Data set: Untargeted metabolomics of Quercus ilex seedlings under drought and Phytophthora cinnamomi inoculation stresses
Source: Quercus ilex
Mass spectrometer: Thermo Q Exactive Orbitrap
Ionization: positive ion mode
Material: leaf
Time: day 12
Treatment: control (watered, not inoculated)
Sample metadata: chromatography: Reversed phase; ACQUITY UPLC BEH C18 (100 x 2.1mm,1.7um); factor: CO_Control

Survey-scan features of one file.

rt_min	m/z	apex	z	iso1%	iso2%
5.38	465.1719	5.9e6	1	24	-
5.38	498.2535	3.7e6	1	24	-
5.39	249.1456	2.2e6	-	-	-
5.39	383.1305	1.8e6	1	20	-
5.39	431.1668	1.4e6	1	30	-
5.41	417.1723	5.8e6	1	23	-
5.41	501.1932	1.7e6	1	30	-
5.41	101.0595	1.1e7	1	6	6
5.41	463.1776	1.0e7	1	19	-
5.41	270.2058	8.1e6	1	17	-
5.41	109.1010	5.2e6	1	7	-
5.41	244.1216	4.7e6	2	26	-
5.41	309.1007	4.7e6	1	15	-
5.41	584.4370	3.9e6	1	39	-
5.41	133.1009	3.5e6	-	-	-
5.41	412.2168	3.3e6	-	-	-
5.41	495.1828	3.2e6	1	25	-
5.41	292.7222	2.9e6	2	36	-
5.41	338.0804	2.5e6	1	21	-
5.41	133.0645	2.3e6	-	-	-
5.41	121.0645	2.0e6	-	-	-
5.41	165.1270	1.6e6	-	-	-
5.41	433.2060	1.5e6	1	22	-
5.41	443.1880	1.5e6	-	-	-
5.42	105.0697	1.2e7	1	10	-
5.42	135.0801	1.0e7	1	11	-
5.42	119.0853	9.8e6	1	9	-
5.42	449.1773	8.7e6	1	23	4
5.42	151.0750	5.7e6	1	13	-
5.42	109.0646	5.3e6	1	9	-
5.42	177.1270	4.3e6	1	14	-
5.42	171.1164	3.4e6	1	14	-
5.42	179.1426	3.3e6	1	13	-
5.42	589.2245	2.8e6	1	37	-
5.42	227.1636	2.7e6	1	14	-
5.42	163.1113	2.4e6	1	13	-
5.42	93.0697	2.2e6	-	-	-
5.42	584.2690	1.7e6	1	30	-
5.42	263.1039	1.6e6	-	-	-
5.42	91.0539	1.5e6	-	-	-
5.42	473.1984	1.2e7	1	22	4
5.42	575.1723	5.7e6	1	28	7
5.43	529.2036	2.9e6	1	36	-
5.43	309.1303	1.8e6	1	15	-
5.43	451.2165	1.3e6	1	27	-
5.43	507.2215	1.9e6	1	35	-
5.43	524.2482	1.7e6	1	29	-
5.43	537.1940	1.3e6	1	32	-
5.44	379.1743	1.7e6	1	24	-
5.44	585.2507	2.0e6	-	-	-
5.45	545.1620	7.5e6	1	29	-
5.45	467.1516	3.3e6	1	24	-
5.45	331.1534	2.2e6	1	19	-
5.45	563.2299	1.5e6	1	26	-
5.45	559.2141	4.7e6	1	33	7
5.45	447.1617	2.3e6	1	22	-
5.46	187.1325	1.1e7	1	11	-
5.46	169.1220	6.4e6	1	13	-
5.46	151.1115	5.7e6	1	11	-
5.46	193.0857	4.5e6	1	11	-
5.46	554.2587	3.4e6	1	31	-
5.46	303.0858	2.4e6	1	16	-
5.46	348.2011	2.2e6	1	18	-
5.46	267.1222	2.2e6	1	14	-
5.46	232.1903	3.7e6	1	13	-
5.46	433.1672	2.6e6	1	18	-
5.46	542.2225	2.0e6	1	28	-
5.47	363.1432	8.6e6	1	20	-
5.47	547.1779	7.9e6	1	26	5
5.47	413.2137	2.4e6	1	22	-
5.47	193.1584	2.2e6	1	16	-
5.47	211.1689	2.1e6	1	12	-
5.48	147.0438	1.2e7	-	-	-
5.49	575.1724	6.2e6	1	27	-
5.49	407.1306	3.1e6	1	18	-
5.49	505.1694	1.5e6	1	26	-
5.49	505.2034	1.3e6	1	24	-
5.49	163.0750	5.9e6	1	11	-
5.49	545.1980	1.8e6	1	29	-
5.50	211.0962	3.6e6	1	12	-
5.50	540.2433	1.5e6	1	41	-
5.50	591.2037	5.7e6	1	31	7
5.50	487.0838	4.4e6	1	24	-
5.50	383.1305	1.3e6	-	-	-
5.51	465.1020	1.1e7	1	22	4
5.51	389.1775	7.6e6	1	18	-
5.51	361.1639	3.3e6	1	22	-
5.51	303.0493	2.9e6	1	19	-
5.51	443.1902	2.8e6	1	24	-
5.51	263.1274	2.7e6	1	18	-
5.51	465.1723	2.1e6	1	23	-
5.51	451.1570	1.9e6	1	23	-
5.51	575.2091	1.6e6	1	29	-
5.51	397.1638	4.5e6	1	28	-
5.51	205.1431	3.9e6	1	13	-
5.51	341.1379	1.5e6	1	23	-
5.51	384.2221	1.3e6	-	-	-
5.51	237.1117	1.3e6	-	-	-
5.52	529.2035	1.0e7	1	29	9
5.52	524.2482	6.0e6	1	29	6
